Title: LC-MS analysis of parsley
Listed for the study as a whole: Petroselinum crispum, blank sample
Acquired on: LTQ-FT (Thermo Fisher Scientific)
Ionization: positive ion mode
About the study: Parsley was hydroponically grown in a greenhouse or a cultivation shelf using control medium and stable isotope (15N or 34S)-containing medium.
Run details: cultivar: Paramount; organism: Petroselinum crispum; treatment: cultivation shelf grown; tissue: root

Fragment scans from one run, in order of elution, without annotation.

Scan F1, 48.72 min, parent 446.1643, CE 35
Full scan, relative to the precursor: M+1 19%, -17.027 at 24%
strong (>30%): 205.013 437.215 393.023 247.041 181.111 289.129
medium (5-30%): 372.800 380.927 375.012 271.190 428.397 436.263 371.947 188.956 248.055 230.919 308.047 266.113 363.767 429.077 411.038 152.955 407.891 145.046 222.990 193.083
weak (<5%): 173.020 381.743 178.999 427.297 149.078 307.086 177.122 408.774 362.901 229.750

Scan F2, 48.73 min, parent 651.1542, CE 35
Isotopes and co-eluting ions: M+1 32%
strong (>30%): 271.082 519.139
medium (5-30%): 565.204
weak (<5%): 433.080 475.291

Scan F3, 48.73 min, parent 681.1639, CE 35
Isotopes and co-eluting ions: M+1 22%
strong (>30%): 302.129 301.129 550.186
medium (5-30%): 549.373 551.214 303.182 286.139 596.192 287.099 506.260 464.141
weak (<5%): 595.463 434.198 597.113 258.082 463.154 465.193 505.224

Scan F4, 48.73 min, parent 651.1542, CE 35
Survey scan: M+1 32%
strong (>30%): 271.078 519.179
medium (5-30%): 272.079 520.297 433.135 565.159
weak (<5%): 475.191 403.230

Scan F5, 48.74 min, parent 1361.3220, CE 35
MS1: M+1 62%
strong (>30%): 1344.410 1038.412 992.981 1318.945 1305.800 1069.792

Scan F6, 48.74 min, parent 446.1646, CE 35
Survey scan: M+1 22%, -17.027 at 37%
strong (>30%): 205.047 247.129 181.021 289.095 437.284 393.191
medium (5-30%): 372.686 375.054 380.902 436.426 271.181 266.100 428.302 411.098 189.052 428.988 230.933 153.007 248.079 308.204 222.939 172.978 371.787 144.992 363.699
weak (<5%): 193.100 381.794 307.184 149.038 178.965 177.077 164.149 407.813 229.832 362.919 282.974

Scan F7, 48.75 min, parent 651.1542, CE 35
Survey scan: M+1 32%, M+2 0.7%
strong (>30%): 271.046 519.143
medium (5-30%): 565.074
weak (<5%): 433.195 475.175 403.244

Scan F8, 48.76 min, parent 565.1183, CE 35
strong (>30%): 317.176 271.167 433.140
medium (5-30%): 547.243
weak (<5%): 359.345 387.294 435.248

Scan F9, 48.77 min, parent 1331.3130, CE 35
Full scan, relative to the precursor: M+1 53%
strong (>30%): 1315.615 489.590 494.217 1228.612 1185.264
medium (5-30%): 885.491

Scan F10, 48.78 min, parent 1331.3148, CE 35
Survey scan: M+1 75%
strong (>30%): 1118.729 1040.284 1302.080

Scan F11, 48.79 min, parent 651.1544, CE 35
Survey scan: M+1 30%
strong (>30%): 271.069 272.097 520.203 519.326
medium (5-30%): 521.292 273.185 566.189
weak (<5%): 434.211 476.242 433.064 404.126 634.132

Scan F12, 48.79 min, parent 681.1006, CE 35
strong (>30%): 301.109 549.142
medium (5-30%): 286.167 595.206
weak (<5%): 463.083 505.257 258.159
